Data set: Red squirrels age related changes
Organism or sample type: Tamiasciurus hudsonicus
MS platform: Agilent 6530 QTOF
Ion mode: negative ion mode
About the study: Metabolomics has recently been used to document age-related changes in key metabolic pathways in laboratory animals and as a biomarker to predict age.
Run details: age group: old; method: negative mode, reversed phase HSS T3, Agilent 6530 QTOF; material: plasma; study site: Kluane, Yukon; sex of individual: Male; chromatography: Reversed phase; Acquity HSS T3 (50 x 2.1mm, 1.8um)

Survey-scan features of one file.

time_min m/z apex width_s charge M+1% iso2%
17.68 463.234 5.2e3 5 1 26 -
17.68 337.238 2.6e3 5 1 21 -
17.69 259.192 3.9e3 5 1 18 -
17.69 255.822 2.5e3 28 - - -
17.71 533.238 3.2e3 6 1 30 -
17.71 263.072 2.0e3 5 1 27 -
17.72 498.288 5.5e3 14 1 42 -
17.72 513.270 5.2e3 7 1 39 -
17.72 257.819 2.6e3 26 - - -
17.74 563.248 4.0e3 5 1 29 -
17.76 509.263 1.7e3 3 - - -
17.77 221.946 2.7e3 286 - - -
17.77 163.897 1.9e3 27 - - -
17.77 507.226 2.1e3 5 - - -
17.78 309.171 3.4e3 4 1 18 -
17.78 265.852 1.8e3 26 - - -
17.78 217.866 1.7e3 18 - - -
17.80 491.230 1.1e4 5 1 30 -
17.81 207.836 3.5e3 28 - - -
17.81 331.192 3.0e3 6 - - -
17.82 351.217 3.8e3 6 1 25 -
17.83 243.159 5.7e3 5 1 16 -
17.83 620.320 1.8e3 8 1 46 22
17.84 293.176 5.7e3 6 1 22 -
17.84 514.282 3.2e3 12 1 40 -
17.85 335.221 3.5e3 5 - - -
17.85 655.323 2.5e3 6 1 27 -
17.85 265.144 2.3e3 6 1 24 -
17.85 593.259 1.8e3 6 1 40 -
17.86 493.244 8.7e3 5 1 34 -
17.87 219.847 1.9e3 26 - - -
17.87 333.207 3.4e3 7 1 23 -
17.87 215.869 2.1e3 27 - - -
17.88 653.353 4.1e3 5 1 37 -
17.88 590.318 4.0e3 5 1 35 9
17.91 363.204 2.2e3 6 - - -
17.91 415.231 2.1e3 4 1 33 -
17.92 563.248 1.8e3 5 1 42 -
17.92 306.078 1.9e3 5 - - -
17.93 329.233 3.8e3 9 1 25 -
17.93 413.216 2.4e3 7 1 34 -
17.95 233.121 7.0e3 5 1 14 8
17.95 559.221 1.9e3 5 - - -
17.97 342.211 3.0e3 5 - - -
17.97 349.204 2.5e3 10 1 22 -
17.99 627.375 7.2e3 5 1 39 12
18.00 415.201 1.9e3 4 - - -
18.02 551.322 8.0e3 5 1 34 11
18.02 134.892 2.2e3 72 - - -
18.03 541.335 7.6e3 5 1 35 -
18.04 361.198 1.7e3 7 - - -
18.05 531.308 1.8e3 5 1 37 48
18.05 620.322 1.7e3 5 1 47 -
18.06 513.271 6.8e3 6 1 28 -
18.07 475.234 2.3e3 10 1 29 -
18.08 350.104 8.7e3 5 1 23 -
18.09 512.274 1.7e3 6 - - -
18.10 215.165 1.8e3 5 - - -
18.12 695.291 5.2e3 7 1 37 15
18.12 259.191 6.2e3 6 1 15 -
18.12 327.217 4.9e3 6 1 21 -
18.13 243.160 9.9e3 5 1 17 -
18.13 349.202 4.1e3 5 1 34 23
18.13 575.318 1.7e3 6 1 35 -
18.14 255.823 2.1e3 7 - - -
18.14 564.338 2.0e3 5 - - -
18.17 344.154 3.9e3 13 - - -
18.17 509.269 2.4e3 12 - - -
18.18 497.275 5.1e3 6 - - -
18.18 329.233 4.4e3 8 1 22 -
18.20 496.272 6.8e3 10 - - -
18.20 345.160 4.1e3 22 - - -
18.20 132.868 1.7e3 135 - - -
18.21 419.229 3.8e3 5 - - -
18.22 233.121 7.6e3 5 1 16 -
18.22 201.149 4.9e3 5 1 15 -
18.22 567.317 1.9e3 10 1 49 -
18.23 511.286 5.5e3 11 1 36 -
18.24 495.260 5.9e3 6 - - -
18.25 331.192 9.4e3 5 1 22 -
18.26 483.296 5.6e3 5 1 31 -
18.26 491.229 3.9e3 7 - - -
18.27 493.244 5.2e3 8 - - -
18.29 344.655 8.0e3 56 - - -
18.29 339.104 2.7e3 5 1 30 -
18.29 281.137 2.5e3 5 - - -
18.29 335.221 1.9e3 5 - - -
18.30 345.163 3.8e3 5 - - -
18.31 333.206 6.9e3 8 1 25 -
18.31 287.613 1.7e3 21 - - -
18.31 255.160 1.7e3 8 - - -
18.32 473.236 1.8e3 5 1 25 -
18.32 419.232 3.8e3 6 1 25 9
18.33 637.358 2.5e3 6 1 40 -
18.33 463.230 1.8e3 6 - - -
18.35 511.259 5.0e3 5 1 31 -
18.36 253.180 2.3e3 5 1 22 -
18.37 541.338 4.6e3 5 1 41 -
18.37 651.338 2.8e3 12 1 47 28
18.37 329.232 2.6e3 5 1 29 -
18.37 692.319 2.3e3 53 - - -
18.37 265.852 1.8e3 23 - - -
18.37 712.297 2.7e3 31 - - -
18.39 371.243 2.2e3 4 1 23 -
18.39 655.298 2.2e3 13 - - -
18.39 311.221 2.0e3 6 - - -
18.39 375.186 1.7e3 24 1 32 -
18.39 134.865 1.7e3 23 - - -
18.40 693.280 4.3e3 25 1 39 -
18.40 325.201 2.5e3 6 - - -
18.40 471.242 2.0e3 16 1 32 -
18.41 509.275 6.6e3 6 1 28 -
18.41 242.947 1.7e3 23 - - -
18.42 660.168 2.3e3 5 1 43 -
18.42 479.261 2.3e3 11 1 38 -
18.47 413.218 6.7e3 5 1 24 21
18.47 255.159 2.2e3 5 - - -
18.47 233.862 1.8e3 67 - - -
18.47 265.851 1.7e3 7 - - -
18.49 443.229 2.7e3 5 1 25 -
18.50 545.238 2.3e3 6 1 30 -
18.50 134.892 2.3e3 23 - - -
18.51 691.320 5.7e3 58 - - -
18.52 345.187 5.8e3 4 - - -
18.52 627.374 4.6e3 5 1 36 -
18.52 401.187 2.2e3 5 1 25 -
18.52 213.150 1.7e3 5 - - -
18.53 550.224 1.9e3 5 - - -
18.55 201.889 1.8e3 51 - - -
18.55 513.220 1.8e3 5 - - -
18.56 336.176 1.7e3 4 - - -
18.57 300.200 5.8e3 5 1 25 8
18.57 573.247 2.6e3 12 - - -
18.57 289.118 2.4e3 8 - - -
18.57 653.286 1.8e3 8 - - -
18.58 435.205 2.4e3 6 - - -
18.58 197.808 2.3e3 7 - - -
18.58 574.039 2.2e3 5 1 36 94
18.58 195.813 1.9e3 7 - - -
18.59 449.175 5.1e3 5 1 29 40
18.59 255.822 4.1e3 21 - - -
18.59 644.242 3.0e3 12 - - -
18.59 538.063 2.6e3 5 1 28 59
18.60 405.249 7.1e3 5 1 23 -
18.60 650.260 4.4e3 11 - - -
18.60 229.180 2.4e3 5 - - -
18.60 614.211 2.2e3 10 1 32 -
18.60 640.230 2.0e3 13 - - -
18.61 413.218 1.1e4 5 1 25 -
18.61 572.243 7.8e3 12 - - -
18.61 493.245 6.7e3 11 - - -
18.61 162.839 4.7e3 27 - - -
18.61 257.819 3.5e3 32 - - -
18.61 164.836 1.8e3 24 - - -
18.62 160.842 5.3e3 26 - - -
18.62 207.836 3.7e3 68 - - -
18.62 574.242 3.5e3 11 1 36 21
18.62 205.840 3.7e3 68 - - -
18.62 509.258 2.3e3 5 1 45 -
18.63 645.241 1.7e3 11 - - -
18.64 637.358 3.2e3 5 1 38 21
18.64 255.159 1.7e3 4 - - -
18.65 331.246 2.0e3 4 1 28 -
18.67 651.337 7.6e3 5 1 43 14
18.67 215.869 2.2e3 69 - - -
18.67 283.111 3.7e3 18 - - -
18.67 283.145 2.7e3 4 - - -
18.67 303.218 1.7e3 4 - - -
18.68 311.222 4.7e3 8 1 20 -
18.68 219.847 2.1e3 58 1 16 -
18.70 313.238 5.6e3 5 1 19 -
18.72 564.238 2.6e3 4 - - -
18.72 479.285 3.5e3 5 1 25 -
18.72 496.241 3.4e3 3 - - -
18.73 494.250 2.5e3 18 - - -
18.75 345.190 8.5e3 7 1 19 -
18.75 419.228 4.8e3 5 1 24 -
18.76 541.337 4.1e3 5 1 32 -
18.76 391.156 1.7e3 5 - - -
18.77 401.180 4.9e3 5 1 23 -
18.77 509.250 3.5e3 4 1 35 -
18.77 468.275 2.4e3 6 - - -
18.77 477.261 1.8e3 6 - - -
18.77 665.389 1.7e3 5 1 50 74
18.77 413.212 2.1e3 3 - - -
18.77 369.172 1.9e3 4 - - -
18.78 695.290 1.2e4 10 1 43 14
18.80 336.151 4.5e3 10 2 42 -
18.80 676.319 2.2e3 10 - - -
18.80 763.275 1.8e3 11 1 42 -
18.81 513.270 8.9e3 5 - - -
18.82 499.289 5.1e3 5 1 26 10
18.82 495.260 4.3e3 18 1 36 -
18.82 655.364 1.8e3 6 - - -
18.82 207.053 1.7e3 52 - - -
18.82 565.262 2.2e3 4 1 36 -
18.82 336.657 1.8e3 11 - - -
18.82 242.948 1.7e3 13 - - -
18.85 475.287 6.1e3 5 1 33 -
18.85 618.385 1.8e3 5 1 45 -
